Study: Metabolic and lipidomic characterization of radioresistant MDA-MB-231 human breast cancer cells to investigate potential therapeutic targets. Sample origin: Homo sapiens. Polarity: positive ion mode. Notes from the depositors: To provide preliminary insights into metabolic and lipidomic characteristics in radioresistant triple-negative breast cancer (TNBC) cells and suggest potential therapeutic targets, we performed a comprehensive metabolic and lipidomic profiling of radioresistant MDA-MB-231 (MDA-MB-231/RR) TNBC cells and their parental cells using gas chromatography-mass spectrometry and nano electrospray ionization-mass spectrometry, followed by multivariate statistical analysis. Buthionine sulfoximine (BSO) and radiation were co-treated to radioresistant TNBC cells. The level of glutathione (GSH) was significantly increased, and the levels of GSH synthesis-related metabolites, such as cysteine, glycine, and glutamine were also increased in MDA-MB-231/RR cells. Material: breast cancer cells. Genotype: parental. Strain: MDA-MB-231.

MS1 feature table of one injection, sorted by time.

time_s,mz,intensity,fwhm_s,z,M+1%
96,808.6,1.8e4,1,-,-
96,1011.2,1.7e4,0,-,-
96,718.7,1.6e4,1,1,59
96,787.6,3.4e4,1,-,-
96,788.5,2.9e4,1,1,27
96,508.1,2.5e4,1,-,-
96,789.3,2.4e4,1,1,51
96,759.7,2.3e4,1,-,-
96,734.4,2.1e4,1,1,58
96,507.4,2.0e4,1,-,-
96,784.5,2.0e4,1,-,-
96,722.1,1.9e4,1,-,-
96,785.5,1.9e4,1,-,-
96,769.6,1.8e4,1,-,-
97,506.6,2.5e4,1,-,-
97,615.3,2.0e4,1,-,-
97,616.9,1.9e4,1,-,-
97,613.1,1.8e4,1,1,41
97,598.7,1.6e4,1,1,51
97,783.7,3.4e4,1,-,-
97,784.3,3.3e4,1,1,67
97,787.5,3.0e4,1,-,-
97,788.1,3.0e4,1,-,-
97,789.1,2.9e4,1,-,-
97,788.4,2.9e4,1,-,-
97,734.1,2.9e4,1,-,-
97,735.2,2.7e4,1,-,-
97,734.7,2.6e4,1,-,-
97,789.8,2.4e4,1,-,-
97,760.3,2.1e4,1,-,-
97,786.0,2.1e4,1,-,-
97,759.9,2.1e4,1,-,-
97,508.9,1.8e4,1,-,-
97,508.1,1.8e4,1,-,-
97,809.6,1.8e4,1,-,-
97,811.7,1.7e4,1,1,59
98,615.2,2.6e4,1,-,-
98,787.1,2.2e4,1,-,-
98,617.2,1.9e4,1,1,46
98,633.0,1.9e4,2,-,-
98,601.0,1.8e4,1,1,34
98,802.7,1.8e4,1,-,-
98,599.1,1.8e4,1,-,-
98,631.2,1.8e4,1,-,-
98,803.1,1.7e4,2,-,-
98,632.6,1.7e4,1,-,-
98,1012.5,1.6e4,1,-,-
99,790.5,2.4e4,1,-,-
99,814.6,2.3e4,1,1,64
99,788.0,2.3e4,0,-,-
99,774.6,2.2e4,1,-,-
99,809.7,2.1e4,1,-,-
99,797.6,2.1e4,1,1,71
99,579.6,1.9e4,1,-,-
99,806.6,1.8e4,1,-,-
99,504.6,1.8e4,1,-,-
99,763.7,1.7e4,1,-,-
99,798.7,1.7e4,1,1,47
99,796.7,1.7e4,1,-,-
99,585.3,1.7e4,1,-,-
99,707.5,1.7e4,1,-,-
99,764.6,1.7e4,1,-,-
99,522.9,1.6e4,1,-,-
99,480.5,1.6e4,1,1,43
99,615.1,2.0e4,1,-,-
99,617.4,1.7e4,1,1,45
99,704.1,3.3e4,0,1,68
99,784.9,3.2e4,1,1,57
99,808.9,3.2e4,1,1,48
99,707.2,3.1e4,1,1,52
99,769.0,2.9e4,1,1,53
99,719.0,2.9e4,1,1,48
99,757.0,2.6e4,0,1,50
99,722.0,2.3e4,1,1,41
99,759.9,2.2e4,1,-,-
99,726.0,2.1e4,1,-,-
99,748.8,1.9e4,1,1,45
99,803.6,1.9e4,0,-,-
99,585.9,1.8e4,1,-,-
99,745.0,1.6e4,0,1,60
99,615.9,1.6e4,1,-,-
99,743.1,3.4e4,0,1,50
99,755.1,3.3e4,1,1,47
99,726.2,2.9e4,1,1,31
99,811.0,2.5e4,1,1,53
99,749.2,2.0e4,1,1,43
99,771.0,1.9e4,1,1,53
99,803.8,1.7e4,2,1,80
99,781.0,1.7e4,1,1,67
99,727.1,1.7e4,1,-,-
99,794.9,1.7e4,1,1,66
100,508.5,3.3e4,1,-,-
100,704.5,2.9e4,1,-,-
100,785.5,2.8e4,1,-,-
100,785.1,2.8e4,1,1,66
100,508.9,2.7e4,1,1,39
100,719.3,2.3e4,1,-,-
100,722.4,2.0e4,0,1,55
100,1012.9,1.8e4,1,1,57
100,757.4,1.7e4,0,-,-
100,758.8,1.8e4,1,-,-
100,703.4,2.7e4,1,-,-
100,746.3,2.6e4,1,-,-
100,706.7,1.9e4,1,-,-
100,1011.2,1.8e4,1,-,-
100,725.5,1.6e4,1,-,-
100,789.8,2.1e4,1,-,-
101,706.5,3.5e4,0,-,-
101,754.6,3.4e4,1,-,-
101,742.5,3.3e4,0,-,-
101,808.6,3.0e4,0,1,74
101,703.5,2.9e4,0,-,-
101,780.6,2.6e4,0,1,60
101,768.5,2.5e4,1,1,67
101,703.2,2.3e4,1,-,-
101,704.4,2.3e4,0,1,43
101,1012.2,2.2e4,0,-,-
101,768.9,2.1e4,1,-,-
101,794.7,2.0e4,1,-,-
101,726.6,2.0e4,0,-,-
101,796.5,2.0e4,0,-,-
101,834.4,2.0e4,1,1,73
101,811.6,2.0e4,0,-,-
101,719.4,2.0e4,0,-,-
101,726.4,1.9e4,1,-,-
101,756.6,1.9e4,1,1,61
101,813.5,1.9e4,0,-,-
101,770.7,1.9e4,0,1,72
101,773.7,1.9e4,1,-,-
101,740.6,1.9e4,0,-,-
101,504.8,1.9e4,1,-,-
101,769.4,1.8e4,1,-,-
101,728.5,1.8e4,1,-,-
101,823.4,1.7e4,1,1,51
101,774.5,1.6e4,0,-,-
101,763.5,1.6e4,0,-,-
101,720.2,3.3e4,1,-,-
101,563.2,2.1e4,1,-,-
101,598.9,1.9e4,1,1,48
101,725.5,1.9e4,0,-,-
101,616.9,3.2e4,1,1,48
101,633.1,2.6e4,1,-,-
101,615.3,2.4e4,2,-,-
101,616.2,2.3e4,1,-,-
101,615.1,2.2e4,1,-,-
101,600.5,2.1e4,2,1,52
101,630.8,1.9e4,1,-,-
101,613.3,1.8e4,1,1,64
101,646.6,1.7e4,1,-,-
101,612.8,1.7e4,2,-,-
101,615.8,1.7e4,1,-,-
102,783.7,2.7e4,0,1,52
102,788.6,2.5e4,1,1,74
102,787.3,2.4e4,1,1,51
102,787.9,2.4e4,1,-,-
102,508.5,2.0e4,1,-,-
102,1012.3,1.9e4,1,1,66
102,759.6,1.6e4,1,-,-
102,736.0,1.6e4,1,-,-
103,732.7,3.5e4,1,1,46
103,507.8,2.7e4,1,1,35
103,782.7,2.3e4,1,-,-
103,720.6,2.3e4,1,1,61
103,786.7,2.1e4,1,-,-
103,758.6,1.7e4,1,-,-
103,746.6,1.6e4,1,-,-
103,768.7,3.5e4,1,1,50
103,706.7,3.4e4,1,1,53
103,787.4,3.3e4,1,-,-
103,756.8,3.2e4,1,1,36
103,780.7,3.2e4,1,1,53
103,788.4,3.2e4,1,-,-
103,725.7,3.1e4,1,1,50
103,810.6,2.8e4,1,1,47
103,718.7,2.7e4,1,1,47
103,742.6,2.6e4,1,1,59
103,744.6,2.2e4,1,1,63
103,770.7,2.2e4,1,1,42
103,748.7,1.9e4,1,1,40
103,796.7,1.9e4,1,1,47
103,728.7,1.9e4,1,1,56
103,766.7,1.8e4,1,-,-
103,730.7,1.8e4,1,-,-
103,504.7,1.8e4,1,-,-
103,585.5,1.8e4,1,-,-
103,794.7,1.7e4,1,1,56
103,523.2,1.6e4,1,-,-
104,808.9,3.3e4,1,1,71
104,707.2,3.3e4,1,1,44
104,743.2,2.8e4,1,-,-
104,760.1,2.7e4,1,-,-
104,749.1,2.3e4,1,-,-
104,781.0,2.2e4,2,1,50
104,705.2,2.1e4,1,1,57
104,721.9,1.9e4,2,1,50
104,790.9,1.8e4,2,-,-
104,803.9,1.8e4,1,-,-
104,726.2,1.8e4,2,1,68
104,804.7,1.8e4,1,-,-
104,786.0,1.7e4,0,1,52
104,807.1,1.7e4,1,1,65
104,509.3,1.6e4,2,-,-
104,756.0,1.6e4,2,-,-
104,801.7,1.6e4,2,1,77
106,786.8,2.7e4,3,-,-
106,615.5,2.3e4,2,1,64
106,754.9,2.2e4,3,-,-
106,720.7,2.1e4,2,1,51
106,768.8,2.0e4,1,1,47
106,808.9,2.0e4,2,1,63
106,631.4,1.9e4,1,1,55
106,758.6,1.8e4,2,1,72
106,784.8,1.7e4,1,1,54
106,746.8,1.7e4,2,1,62
106,780.7,1.6e4,2,-,-
106,706.9,1.6e4,3,-,-
106,613.4,1.6e4,2,-,-
107,810.7,1.6e4,3,-,-
107,787.3,2.6e4,2,-,-
107,735.5,2.1e4,2,-,-
107,735.1,1.9e4,2,-,-
107,759.3,1.9e4,2,-,-
107,508.9,1.7e4,1,-,-
107,784.3,1.7e4,2,-,-
107,721.5,1.6e4,1,1,63
108,783.8,3.1e4,2,1,53
108,734.1,2.5e4,2,-,-
108,788.6,2.4e4,2,1,77
108,787.9,2.4e4,2,1,72
108,760.0,1.8e4,1,-,-
108,507.4,3.1e4,2,-,-
108,733.1,2.2e4,3,-,-
109,782.9,2.7e4,1,-,-
115,733.2,2.1e4,1,-,-
115,615.2,3.1e4,1,1,48
115,786.4,2.3e4,1,-,-
115,613.0,2.2e4,1,1,57
115,616.1,1.9e4,0,-,-
115,632.9,1.7e4,1,1,49
115,601.0,1.7e4,1,1,45
115,628.9,1.7e4,1,1,60
115,633.3,1.6e4,1,-,-
115,632.6,1.6e4,1,-,-
115,598.7,1.6e4,1,-,-
115,787.5,3.1e4,1,1,75
115,783.5,3.1e4,1,-,-
115,507.4,3.0e4,1,-,-
115,508.0,3.0e4,1,-,-
115,759.6,2.6e4,1,-,-
115,735.7,2.4e4,1,-,-
115,789.2,2.3e4,1,1,42
115,509.0,2.1e4,1,1,33
115,747.7,2.1e4,1,1,51
115,763.3,2.0e4,1,1,35
115,734.3,1.9e4,1,-,-
115,721.3,1.7e4,1,-,-
115,785.6,1.6e4,1,-,-
116,1011.2,2.1e4,1,-,-
116,759.5,2.7e4,0,-,-
116,811.2,3.2e4,1,-,-
116,738.4,2.6e4,1,-,-
116,750.6,2.5e4,1,-,-
116,750.0,2.4e4,1,-,-
116,813.9,2.4e4,1,-,-
116,767.4,2.1e4,1,-,-
116,767.7,2.1e4,1,-,-
116,509.9,2.1e4,1,-,-
116,768.1,2.1e4,1,-,-
116,751.9,1.9e4,1,-,-
116,723.8,1.8e4,1,-,-
116,745.4,1.8e4,1,-,-
116,798.2,1.7e4,1,-,-
116,739.9,1.6e4,1,-,-
116,724.3,1.6e4,1,-,-
116,727.9,1.6e4,1,-,-
116,740.3,1.6e4,1,-,-
117,748.3,3.5e4,1,1,67
117,812.6,3.4e4,1,1,79
117,772.6,3.4e4,1,1,57
117,812.1,3.2e4,1,1,77
117,811.6,3.2e4,1,-,-
117,1011.1,2.9e4,0,1,79
117,814.4,2.8e4,0,1,82
117,818.6,2.8e4,1,1,50
117,766.4,2.6e4,1,-,-
117,796.4,2.6e4,1,1,54
117,742.4,2.6e4,1,1,50
117,749.7,2.5e4,1,-,-
117,794.3,2.5e4,1,1,67
117,728.5,2.5e4,1,-,-
117,807.4,2.5e4,1,-,-
117,771.4,2.5e4,1,-,-
117,835.5,2.4e4,1,1,69
117,793.2,2.3e4,0,-,-
117,1012.7,2.2e4,1,1,46
117,798.5,2.1e4,1,1,70
117,800.5,2.1e4,1,1,62
117,751.4,2.0e4,1,1,38
117,707.4,1.9e4,1,1,52
117,769.2,1.9e4,1,-,-
117,757.5,1.9e4,1,-,-
117,722.2,1.8e4,1,-,-
117,775.0,1.8e4,1,-,-
117,724.5,1.7e4,1,-,-
117,776.6,1.7e4,1,-,-
117,716.7,1.7e4,1,1,51
117,776.3,1.7e4,1,-,-
117,528.5,1.6e4,1,-,-
117,777.7,1.6e4,1,-,-
117,728.2,1.6e4,1,-,-
117,778.5,1.6e4,1,1,72
117,630.8,3.5e4,1,1,35
117,721.3,3.5e4,1,1,58
117,585.1,3.2e4,1,1,31
117,794.7,3.1e4,1,1,62
117,616.8,3.0e4,1,1,58
117,769.5,2.9e4,1,-,-
117,772.4,2.8e4,1,1,69
117,813.5,2.7e4,1,-,-
117,801.4,2.6e4,1,1,53
117,614.8,2.6e4,1,-,-
117,796.7,2.5e4,1,1,74
117,802.7,2.4e4,1,1,44
117,615.2,2.3e4,1,-,-
117,740.6,2.3e4,1,-,-
117,804.0,2.3e4,1,1,77
117,613.1,2.2e4,1,-,-
117,804.4,2.2e4,1,1,69
117,703.2,2.1e4,1,-,-
117,800.9,2.1e4,1,1,60
117,598.4,2.1e4,1,-,-
117,809.0,2.1e4,1,-,-
117,522.8,2.1e4,1,1,51
117,752.5,2.0e4,1,1,73
117,594.9,2.0e4,1,-,-
117,834.5,2.0e4,1,-,-
117,600.9,2.0e4,1,-,-
117,616.4,2.0e4,1,-,-
117,823.5,2.0e4,1,1,66
117,800.1,1.9e4,1,-,-
117,816.6,1.9e4,2,1,72
117,608.6,1.9e4,1,-,-
117,803.1,1.8e4,2,-,-
117,616.0,1.8e4,1,-,-
117,617.6,1.8e4,1,1,58
117,1011.9,1.8e4,1,-,-
117,523.2,1.8e4,1,-,-
117,615.5,1.8e4,1,-,-
117,841.1,1.7e4,1,1,45
117,632.5,1.7e4,1,-,-
117,830.6,1.7e4,1,1,57
117,824.2,1.7e4,1,-,-
117,578.9,1.7e4,1,-,-
117,822.5,1.7e4,1,-,-
117,725.1,1.7e4,1,-,-
117,504.5,1.7e4,1,-,-
117,678.5,1.7e4,0,1,70
117,648.5,1.7e4,1,-,-
117,610.6,1.7e4,1,-,-
117,1010.7,1.7e4,1,-,-
117,731.6,1.7e4,1,-,-
117,803.4,1.7e4,1,-,-
117,601.2,1.6e4,1,-,-
117,837.3,1.6e4,1,1,76
117,614.3,1.6e4,1,-,-
117,730.3,1.6e4,1,-,-
117,806.6,3.5e4,1,1,56
117,744.8,3.5e4,1,1,52
117,766.7,3.2e4,1,-,-
117,814.7,3.1e4,1,-,-
117,774.6,3.0e4,1,1,54
117,504.8,3.0e4,1,1,51
117,772.8,2.9e4,1,1,66
117,832.7,2.9e4,1,1,46
117,815.7,2.8e4,1,1,60
117,781.9,2.6e4,1,-,-
117,480.7,2.4e4,1,-,-
117,770.3,2.4e4,1,-,-
117,1011.4,2.2e4,1,1,102
117,834.8,2.2e4,1,-,-
117,798.8,2.2e4,2,1,68
117,764.6,2.1e4,1,1,60
117,835.8,2.1e4,1,1,47
117,585.7,2.1e4,1,1,48
117,836.6,2.0e4,1,1,69
117,822.8,1.9e4,1,1,78
117,775.5,1.9e4,1,-,-
117,824.8,1.8e4,1,1,62
117,800.7,1.8e4,1,-,-
117,724.7,1.8e4,1,-,-
117,820.4,1.8e4,1,1,54
117,796.0,1.6e4,1,-,-
117,748.9,3.3e4,1,-,-
117,770.9,3.0e4,2,-,-
117,728.8,2.4e4,1,-,-
118,787.4,2.6e4,1,-,-
118,747.7,1.7e4,1,-,-
118,786.4,2.8e4,1,-,-
118,768.5,2.1e4,1,-,-
118,649.0,2.0e4,1,-,-
